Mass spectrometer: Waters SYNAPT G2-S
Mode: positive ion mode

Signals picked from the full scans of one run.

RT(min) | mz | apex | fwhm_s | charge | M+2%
12.89 | 632.659 | 4.5e2 | 42 | - | -
12.89 | 817.624 | 4.4e2 | 12 | - | -
12.92 | 79.003 | 5.8e2 | 18 | - | -
12.92 | 713.534 | 5.4e2 | 12 | - | -
12.92 | 636.473 | 5.3e2 | 59 | - | -
12.92 | 982.734 | 5.0e2 | 18 | - | -
12.92 | 744.614 | 4.4e2 | 14 | - | -
12.96 | 923.732 | 5.7e2 | 14 | 1 | -
12.96 | 88.008 | 5.2e2 | 14 | - | -
12.96 | 769.587 | 5.1e2 | 31 | - | -
12.96 | 900.743 | 4.9e2 | 18 | - | -
13.01 | 720.590 | 6.0e2 | 27 | - | -
13.01 | 813.595 | 5.9e2 | 41 | - | -
13.01 | 636.572 | 5.8e2 | 25 | - | -
13.01 | 101.969 | 4.8e2 | 43 | - | -
13.01 | 125.088 | 4.3e2 | 21 | - | -
13.01 | 747.599 | 3.8e2 | 23 | - | -
13.05 | 946.774 | 5.3e2 | 52 | - | -
13.05 | 977.690 | 4.9e2 | 22 | - | -
13.05 | 716.567 | 4.9e2 | 16 | - | -
13.05 | 484.274 | 4.6e2 | 46 | - | -
13.08 | 912.692 | 5.9e2 | 18 | - | -
13.08 | 749.546 | 5.6e2 | 18 | - | -
13.08 | 800.646 | 5.5e2 | 33 | - | -
13.08 | 828.632 | 3.8e2 | 33 | - | -
13.08 | 985.697 | 3.8e2 | 17 | - | -
13.12 | 811.584 | 5.9e2 | 27 | - | -
13.12 | 774.562 | 5.8e2 | 18 | - | -
13.12 | 730.591 | 5.7e2 | 25 | - | -
13.12 | 664.488 | 5.2e2 | 16 | - | -
13.12 | 793.640 | 4.9e2 | 22 | - | -
13.12 | 795.604 | 4.9e2 | 29 | - | -
13.12 | 841.682 | 4.7e2 | 25 | - | -
13.15 | 963.722 | 5.7e2 | 23 | - | -
13.15 | 829.596 | 5.7e2 | 31 | - | -
13.15 | 975.733 | 5.6e2 | 37 | - | -
13.15 | 702.566 | 5.5e2 | 23 | - | -
13.15 | 493.374 | 5.2e2 | 60 | - | -
13.15 | 102.959 | 4.8e2 | 43 | - | -
13.15 | 837.600 | 4.2e2 | 21 | - | -
13.18 | 731.599 | 6.0e2 | 12 | - | -
13.18 | 841.648 | 5.6e2 | 25 | - | -
13.18 | 716.552 | 5.6e2 | 18 | - | -
13.18 | 788.579 | 5.3e2 | 16 | - | -
13.18 | 125.112 | 5.2e2 | 16 | - | -
13.18 | 580.556 | 5.1e2 | 33 | - | -
13.18 | 606.575 | 5.0e2 | 43 | - | -
13.18 | 355.298 | 4.9e2 | 16 | - | -
13.18 | 736.563 | 4.6e2 | 16 | - | -
13.24 | 758.594 | 5.2e2 | 45 | - | -
13.24 | 746.593 | 4.9e2 | 41 | - | -
13.24 | 767.647 | 4.8e2 | 16 | - | -
13.24 | 776.634 | 4.1e2 | 16 | - | -
13.28 | 926.753 | 5.6e2 | 56 | - | -
13.28 | 636.520 | 5.1e2 | 20 | - | -
13.28 | 519.357 | 4.9e2 | 14 | - | -
13.28 | 874.729 | 4.7e2 | 27 | - | -
13.28 | 707.528 | 3.9e2 | 12 | - | -
13.31 | 818.598 | 5.9e2 | 59 | - | -
13.31 | 235.177 | 5.4e2 | 14 | - | -
13.34 | 675.553 | 5.8e2 | 33 | - | -
13.34 | 743.576 | 5.6e2 | 27 | - | -
13.34 | 897.504 | 5.6e2 | 16 | - | -
13.34 | 687.551 | 5.6e2 | 25 | - | -
13.34 | 745.580 | 5.1e2 | 23 | - | -
13.34 | 927.739 | 4.5e2 | 23 | - | -
13.34 | 750.621 | 4.5e2 | 33 | - | -
13.34 | 923.714 | 3.8e2 | 12 | - | -
13.38 | 682.556 | 5.7e2 | 14 | - | -
13.38 | 777.596 | 5.6e2 | 35 | - | -
13.38 | 859.643 | 5.5e2 | 33 | - | -
13.38 | 941.683 | 5.1e2 | 14 | - | -
13.41 | 600.633 | 5.9e2 | 12 | - | -
13.41 | 217.130 | 5.5e2 | 31 | - | -
13.41 | 697.610 | 4.8e2 | 21 | - | -
13.41 | 326.228 | 4.4e2 | 10 | - | -
13.47 | 96.965 | 5.9e2 | 60 | - | -
13.47 | 468.397 | 5.5e2 | 18 | - | -
13.47 | 985.736 | 4.9e2 | 19 | - | -
13.50 | 925.670 | 5.8e2 | 19 | - | -
13.50 | 103.960 | 5.3e2 | 58 | - | -
13.54 | 590.511 | 5.9e2 | 16 | - | -
13.54 | 219.145 | 5.8e2 | 39 | - | -
13.54 | 804.617 | 5.6e2 | 25 | - | -
13.57 | 149.030 | 5.5e2 | 41 | - | -
13.57 | 114.108 | 5.5e2 | 53 | - | -
13.57 | 978.823 | 5.4e2 | 20 | - | -
13.57 | 855.709 | 5.3e2 | 14 | - | -
13.57 | 720.589 | 5.3e2 | 15 | - | -
13.60 | 959.759 | 5.8e2 | 19 | - | -
13.60 | 327.092 | 4.7e2 | 29 | - | -
13.60 | 749.541 | 4.6e2 | 14 | - | -
13.60 | 845.677 | 3.5e2 | 21 | - | -
13.66 | 944.726 | 5.7e2 | 23 | - | -
13.66 | 368.354 | 5.1e2 | 27 | - | -
13.66 | 899.675 | 4.4e2 | 33 | - | -
13.70 | 267.011 | 5.9e2 | 42 | - | -
13.70 | 757.573 | 5.7e2 | 29 | - | -
13.73 | 962.759 | 5.8e2 | 41 | - | -
13.73 | 706.516 | 5.8e2 | 31 | - | -
